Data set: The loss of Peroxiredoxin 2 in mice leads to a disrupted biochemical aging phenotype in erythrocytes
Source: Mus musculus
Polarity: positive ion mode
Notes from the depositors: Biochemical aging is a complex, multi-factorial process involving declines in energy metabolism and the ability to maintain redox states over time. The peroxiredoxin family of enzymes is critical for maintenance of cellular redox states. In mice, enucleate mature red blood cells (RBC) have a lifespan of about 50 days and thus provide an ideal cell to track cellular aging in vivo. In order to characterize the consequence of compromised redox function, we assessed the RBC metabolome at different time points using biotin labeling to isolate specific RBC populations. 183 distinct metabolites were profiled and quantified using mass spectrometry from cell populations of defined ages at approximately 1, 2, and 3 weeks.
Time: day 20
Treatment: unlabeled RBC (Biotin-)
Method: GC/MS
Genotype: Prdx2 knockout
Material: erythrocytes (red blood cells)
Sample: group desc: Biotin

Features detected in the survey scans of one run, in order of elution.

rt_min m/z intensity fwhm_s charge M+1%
11.11 191.1 8.6e4 2 - -
11.12 218.1 1.2e5 1 - -
11.12 209.1 9.8e4 3 - -
11.12 129.1 7.2e4 1 - -
11.12 206.3 1.1e5 4 - -
11.14 72.4 1.1e5 2 - -
11.14 77.0 9.1e4 3 - -
11.15 145.3 6.9e4 2 - -
11.18 148.1 6.7e4 4 - -
11.18 204.2 1.1e5 3 - -
11.21 191.0 1.0e5 1 - -
11.21 72.6 8.9e4 3 - -
11.23 69.1 7.2e4 2 - -
11.24 96.1 8.0e4 1 - -
11.25 117.1 8.9e4 2 - -
11.25 321.1 1.0e5 1 - -
11.25 74.2 9.9e4 1 - -
11.25 189.3 8.0e4 2 - -
11.25 320.4 7.1e4 1 - -
11.25 217.4 6.7e4 1 - -
11.26 208.1 1.5e5 4 - -
11.26 204.2 8.0e4 3 - -
11.26 148.1 6.5e4 3 - -
11.27 96.0 6.4e4 2 - -
11.28 209.1 8.9e4 1 - -
11.29 73.5 8.6e4 2 - -
11.30 281.0 1.2e5 3 - -
11.31 148.9 6.6e4 1 - -
11.35 299.1 2.1e5 2 1 29
11.35 115.2 1.4e5 2 - -
11.35 70.0 8.6e4 2 - -
11.35 57.2 2.9e5 1 - -
11.35 69.1 2.5e5 1 - -
11.35 72.0 2.4e5 1 - -
11.35 133.2 2.2e5 1 1 16
11.35 312.4 2.0e5 1 - -
11.35 130.1 2.0e5 2 - -
11.35 269.3 1.7e5 1 1 25
11.35 97.1 1.4e5 2 - -
11.35 144.0 1.3e5 1 - -
11.35 285.2 1.1e5 1 1 16
11.35 128.1 1.1e5 1 - -
11.35 61.1 1.1e5 1 1 11
11.35 83.1 1.0e5 1 - -
11.35 59.1 1.0e5 2 - -
11.35 171.1 1.0e5 1 - -
11.35 201.2 9.7e4 1 - -
11.35 98.1 8.5e4 2 - -
11.35 100.1 8.5e4 2 - -
11.35 68.3 8.2e4 1 - -
11.35 143.1 8.0e4 2 - -
11.35 56.0 7.3e4 2 - -
11.35 309.2 7.0e4 2 - -
11.35 159.2 6.4e4 1 - -
11.36 71.2 1.7e5 1 - -
11.36 81.0 9.7e4 1 - -
11.36 67.2 8.6e4 1 - -
11.36 283.2 8.5e4 2 - -
11.37 72.6 2.2e5 1 - -
11.37 191.1 1.1e5 2 - -
11.37 95.8 6.5e4 2 - -
11.39 209.2 1.2e5 4 - -
11.40 188.9 6.4e4 1 - -
11.40 204.3 1.0e5 1 - -
11.40 72.3 7.7e4 2 - -
11.40 217.2 7.3e4 1 - -
11.41 205.3 7.2e4 2 - -
11.42 148.1 7.6e4 2 - -
11.44 206.5 2.4e5 2 - -
11.44 72.3 9.6e4 3 - -
11.44 281.2 1.4e5 4 - -
11.45 221.1 9.9e4 1 - -
11.45 355.2 9.8e4 1 - -
11.47 131.2 6.7e4 2 - -
11.47 190.8 6.5e4 1 - -
11.52 93.0 7.0e4 1 - -
11.52 298.3 9.3e4 2 - -
11.53 291.2 1.5e5 1 - -
11.53 93.2 7.5e4 1 - -
11.54 216.4 2.6e5 1 - -
11.54 319.2 2.4e5 1 - -
11.54 133.1 2.4e5 1 - -
11.54 218.1 2.3e5 2 - -
11.54 265.2 2.1e5 1 1 24
11.54 128.9 1.8e5 1 - -
11.54 190.3 1.6e5 1 - -
11.54 320.2 1.6e5 1 - -
11.54 317.3 1.3e5 2 - -
11.54 221.2 1.1e5 2 - -
11.54 131.2 1.0e5 1 - -
11.54 293.5 9.6e4 1 - -
11.54 145.6 7.0e4 1 - -
11.54 204.3 3.2e5 1 - -
11.55 300.1 1.1e5 2 - -
11.55 313.9 9.1e4 1 - -
11.55 145.2 6.6e4 4 - -
11.55 215.1 1.8e5 2 - -
11.55 230.2 1.3e5 1 - -
11.55 301.2 8.7e4 1 - -
11.55 211.2 6.5e4 3 - -
11.57 96.1 6.9e4 6 - -
11.57 319.2 3.1e5 1 - -
11.57 205.2 2.9e5 1 - -
11.57 72.1 1.6e5 1 - -
11.57 146.4 1.4e5 4 - -
11.57 149.1 1.1e5 1 - -
11.57 202.9 1.0e5 2 - -
11.57 220.1 7.8e4 1 - -
11.57 217.2 2.4e5 1 - -
11.57 189.3 2.4e5 1 - -
11.57 206.4 2.2e5 2 - -
11.57 221.1 1.7e5 1 - -
11.57 148.2 1.7e5 1 - -
11.57 203.4 1.5e5 1 - -
11.57 117.1 1.1e5 2 - -
11.57 307.3 1.1e5 1 1 34
11.57 146.0 1.0e5 2 - -
11.57 222.1 7.7e4 1 - -
11.58 206.2 8.9e4 4 - -
11.60 66.2 7.3e4 2 - -
11.61 70.1 1.1e5 2 - -
11.61 80.2 9.4e4 1 - -
11.61 145.8 8.5e4 2 - -
11.61 106.0 8.0e4 1 - -
11.62 71.1 3.4e5 1 - -
11.62 104.1 3.0e5 1 - -
11.62 105.2 2.6e5 1 - -
11.62 78.1 2.5e5 1 - -
11.62 76.9 2.1e5 2 - -
11.62 65.0 2.1e5 2 - -
11.62 72.4 1.8e5 3 - -
11.62 117.1 1.7e5 1 - -
11.62 89.7 1.7e5 2 - -
11.62 273.7 1.6e5 1 - -
11.62 134.1 1.4e5 1 - -
11.62 119.0 1.4e5 2 - -
11.62 79.1 1.4e5 1 - -
11.62 148.1 1.4e5 2 - -
11.62 69.1 1.4e5 2 - -
11.62 56.1 1.3e5 1 - -
11.62 90.2 1.3e5 2 - -
11.62 85.1 1.2e5 1 - -
11.62 67.0 8.6e4 1 - -
11.62 131.2 8.0e4 2 - -
11.62 130.3 7.5e4 2 - -
11.62 120.2 7.2e4 1 - -
11.62 129.1 2.2e5 1 - -
11.62 77.1 1.6e5 2 - -
11.62 216.3 1.3e5 2 - -
11.62 72.0 1.2e5 2 - -
11.62 298.2 1.1e5 2 - -
11.62 300.7 7.3e4 2 - -
11.62 142.1 6.6e4 2 - -
11.62 132.2 6.5e4 2 - -
11.62 243.1 2.1e5 1 - -
11.62 211.1 1.9e5 2 1 12
11.62 103.0 1.6e5 2 - -
11.62 215.5 1.3e5 1 - -
11.62 259.3 8.8e4 1 - -
11.62 149.1 8.3e4 2 - -
11.62 101.1 7.1e4 1 - -
11.63 314.3 1.3e5 2 - -
11.63 280.8 8.7e4 3 - -
11.64 193.2 6.6e4 2 - -
11.64 96.1 7.8e4 1 - -
11.66 68.8 6.9e4 1 - -
11.67 301.2 6.5e4 2 - -
11.71 221.2 9.9e4 1 - -
11.71 132.8 7.3e4 3 - -
11.72 206.6 1.5e5 1 - -
11.72 281.2 1.2e5 2 - -
11.72 300.1 9.2e4 1 - -
11.73 207.8 1.1e5 2 - -
11.74 206.2 6.5e4 2 - -
11.74 131.1 6.7e4 1 - -
11.75 208.9 7.7e4 3 - -
11.76 209.3 6.6e4 2 - -
11.78 132.4 9.3e4 2 - -
11.79 305.1 1.8e5 1 1 26
11.79 217.1 1.8e5 1 1 13
11.79 387.3 9.7e4 1 1 40
11.79 148.1 8.5e4 3 - -
11.80 314.2 7.1e4 1 - -
11.81 281.1 1.5e5 2 - -
11.81 133.1 9.7e4 2 - -
11.82 327.3 1.3e5 1 1 29
11.82 72.3 1.5e5 2 - -
11.83 146.4 8.2e4 4 - -
11.84 206.6 1.5e5 2 - -
11.87 298.0 7.4e4 2 - -
11.87 96.1 8.7e4 2 - -
11.88 149.3 8.5e4 2 - -
11.90 76.8 9.6e4 5 - -
11.90 206.1 8.0e4 5 - -
11.92 72.0 1.6e5 2 - -
11.92 612.2 1.1e5 1 - -
11.92 129.1 9.2e4 1 - -
11.92 194.2 7.3e4 1 - -
11.92 205.3 6.4e4 2 - -
11.92 314.2 3.3e5 1 - -
11.92 133.0 3.2e5 1 - -
11.92 217.1 3.2e5 1 1 18
11.92 253.1 3.1e5 1 1 21
11.92 210.2 2.9e5 1 - -
11.92 385.2 2.9e5 1 - -
11.92 341.1 2.4e5 1 1 34
11.92 313.3 2.3e5 1 - -
11.92 193.1 2.1e5 1 - -
11.92 208.2 2.0e5 4 - -
11.92 283.1 1.9e5 1 - -
11.92 243.1 1.9e5 1 - -
11.92 209.1 1.8e5 1 - -
11.92 77.1 1.7e5 2 - -
11.92 148.2 1.7e5 1 - -
11.92 285.2 1.6e5 1 - -
11.92 135.1 1.5e5 1 - -
11.92 295.1 1.5e5 1 - -
11.92 226.3 1.4e5 1 - -
11.92 268.1 1.4e5 1 - -
11.92 269.1 1.4e5 1 1 27
11.92 296.1 1.4e5 1 - -
11.92 149.1 1.3e5 1 1 17
11.92 224.3 1.3e5 1 - -
11.92 191.0 1.2e5 2 - -
11.92 294.5 1.2e5 1 - -
11.92 195.1 1.0e5 1 - -
11.92 284.0 9.8e4 1 - -
11.92 145.2 9.7e4 1 - -
11.92 373.2 9.0e4 1 - -
11.92 237.1 8.9e4 2 - -
11.92 134.1 8.5e4 1 - -
11.92 197.0 8.3e4 1 - -
11.92 59.1 8.2e4 2 - -
11.92 451.1 7.4e4 1 - -
11.92 76.0 7.2e4 2 - -
11.92 282.1 7.1e4 1 - -
11.92 137.0 7.0e4 1 - -
11.93 55.2 1.2e5 1 - -
11.93 191.3 9.5e4 2 - -
11.93 180.8 8.4e4 2 - -
11.93 267.3 7.6e4 1 - -
11.93 251.0 6.7e4 1 - -
11.93 117.0 6.5e4 3 - -
11.93 252.5 7.8e4 1 - -
11.95 56.2 1.1e5 1 - -
11.96 267.1 9.5e4 2 - -
11.96 192.2 6.6e4 1 - -
12.00 281.2 1.1e5 4 - -
12.00 146.5 1.4e5 1 - -
12.00 355.2 1.1e5 1 - -
12.00 341.1 7.6e4 2 - -
12.00 227.2 3.2e5 1 - -
12.00 72.3 2.2e5 2 - -
12.00 221.2 1.2e5 2 - -
12.00 225.9 8.1e4 2 - -
12.00 71.4 7.2e4 2 - -
12.00 271.2 6.4e4 1 1 17
12.01 342.2 3.6e5 1 1 36
12.01 211.1 3.6e5 1 1 15
12.01 315.1 3.5e5 1 1 27
12.01 191.0 2.5e5 2 - -
12.01 243.1 2.1e5 1 - -
12.01 204.0 1.7e5 1 - -
12.01 217.2 1.7e5 1 1 17
12.01 133.0 1.7e5 2 - -
12.01 148.1 1.5e5 1 - -
12.01 305.3 1.5e5 1 1 9
12.01 226.6 1.4e5 1 - -
12.01 255.1 1.2e5 1 - -
12.01 318.2 1.2e5 1 - -
12.01 225.1 1.0e5 2 - -
12.01 239.1 9.1e4 1 - -
12.01 228.2 8.9e4 1 1 27
12.01 242.2 8.7e4 1 - -
12.01 230.2 8.4e4 2 - -
12.01 369.1 7.7e4 2 - -
12.01 314.0 7.7e4 2 - -
12.01 433.3 7.6e4 1 1 43
12.01 205.2 7.3e4 4 - -
12.01 370.1 7.1e4 1 - -
12.01 315.9 6.7e4 2 - -
12.01 398.2 6.6e4 2 - -
12.01 244.2 6.5e4 2 - -
12.01 149.1 7.8e4 2 - -
12.01 156.1 7.2e4 1 - -
12.03 93.1 1.1e5 1 - -
12.03 66.2 8.7e4 1 - -
12.03 337.6 7.7e4 2 - -
12.03 94.1 7.0e4 3 - -
12.04 67.2 2.2e5 1 - -
12.04 81.1 1.8e5 2 - -
12.04 337.2 1.3e5 1 - -
12.04 79.1 1.3e5 1 - -
12.04 80.2 1.0e5 3 - -
12.04 92.1 7.2e4 2 - -
12.04 110.2 7.0e4 1 - -
12.04 150.1 6.4e4 1 - -
12.04 135.2 6.4e4 3 - -
12.04 76.1 7.9e4 3 - -
12.05 193.1 7.2e4 2 - -
12.05 96.8 6.6e4 3 - -
12.05 339.3 3.6e5 1 1 29
12.05 69.1 1.9e5 1 - -
12.05 132.1 1.7e5 1 - -
12.05 131.1 1.7e5 1 - -
12.05 95.1 1.4e5 1 - -
12.05 128.3 9.7e4 2 - -
12.05 98.1 8.0e4 1 - -
12.05 338.2 7.2e4 1 - -
12.06 55.1 3.5e5 2 - -
12.06 96.2 3.0e5 1 - -
12.06 145.2 2.4e5 1 - -
12.06 74.1 2.3e5 3 - -
12.06 83.1 1.6e5 1 - -
12.06 82.1 1.5e5 1 - -
12.06 97.2 1.3e5 2 - -
12.06 77.0 1.3e5 3 - -
12.06 84.2 1.3e5 1 - -
12.06 54.1 1.2e5 1 - -
12.06 57.1 1.2e5 1 - -
12.06 222.2 9.5e4 2 - -
12.06 68.1 9.3e4 1 - -
12.06 56.2 9.2e4 1 - -
12.06 116.1 8.8e4 2 - -
12.06 213.2 8.3e4 1 - -
12.06 109.3 6.6e4 3 - -
12.06 123.2 6.4e4 1 - -
12.06 116.5 1.3e5 2 - -
12.06 59.1 8.7e4 1 - -
12.06 338.7 8.5e4 2 - -
12.06 185.2 7.6e4 1 - -
12.06 211.0 6.5e4 1 - -
12.07 217.2 1.2e5 3 - -
12.07 70.2 7.3e4 2 - -
12.07 204.3 6.5e4 3 - -
12.08 146.2 1.1e5 2 - -
12.10 77.4 6.5e4 2 - -
12.13 146.5 6.7e4 3 - -
12.14 148.2 7.9e4 5 - -
12.14 314.3 1.1e5 2 - -
12.14 128.2 9.8e4 2 - -
12.14 301.1 7.9e4 1 - -
12.14 317.1 6.9e4 2 - -
12.15 74.1 3.2e5 1 - -
12.15 314.9 2.8e5 2 - -
12.15 146.1 1.4e5 2 - -
12.15 217.2 1.3e5 2 - -
12.15 83.2 1.2e5 1 - -
12.15 133.1 1.2e5 2 - -
12.15 316.2 1.1e5 1 - -
12.15 230.2 1.1e5 1 1 27
12.15 193.2 8.3e4 1 - -
12.15 67.1 7.8e4 2 - -
12.15 115.4 7.0e4 2 - -
12.15 298.2 6.8e4 2 - -
12.15 59.0 6.4e4 1 - -
12.15 55.1 3.6e5 1 - -
12.15 131.1 3.0e5 1 - -
12.15 69.2 2.3e5 1 - -
12.15 340.5 2.2e5 2 - -
12.15 57.1 2.0e5 1 - -
12.15 315.3 1.9e5 2 - -
12.15 116.2 1.9e5 1 - -
12.15 300.2 1.7e5 1 - -
12.15 281.1 1.3e5 2 - -
12.15 71.2 1.1e5 1 - -
12.15 97.2 1.1e5 1 - -
12.15 81.1 1.1e5 1 - -
12.15 297.3 1.1e5 1 - -
12.15 201.3 1.0e5 1 - -
12.15 95.1 9.5e4 1 - -
12.15 93.1 9.2e4 7 - -
12.15 68.5 8.2e4 1 - -
12.15 313.4 7.5e4 2 - -
12.15 56.1 7.4e4 1 - -
12.15 215.1 7.1e4 2 - -
12.15 210.9 7.1e4 1 - -
12.15 98.1 7.0e4 1 - -
12.15 82.9 6.9e4 2 - -
12.15 79.2 6.4e4 2 - -
12.15 72.0 1.7e5 2 - -
12.19 160.2 1.7e5 1 - -
12.19 175.1 1.3e5 1 - -
12.19 128.3 1.1e5 2 - -
12.19 129.3 9.8e4 1 - -
12.19 100.0 7.9e4 1 - -
12.19 216.2 7.6e4 2 - -
12.19 142.0 6.5e4 1 - -
12.19 172.2 2.4e5 1 - -
12.19 145.1 1.9e5 1 - -
12.19 115.1 1.6e5 2 - -
12.19 170.1 1.5e5 1 - -
12.19 157.2 1.4e5 1 - -
12.19 201.3 1.1e5 1 - -
12.19 59.1 1.1e5 1 - -
12.19 173.3 9.6e4 1 - -
12.19 186.3 9.4e4 1 - -
12.19 130.1 9.3e4 1 - -
12.19 214.3 9.1e4 1 - -
12.19 86.2 8.5e4 1 - -
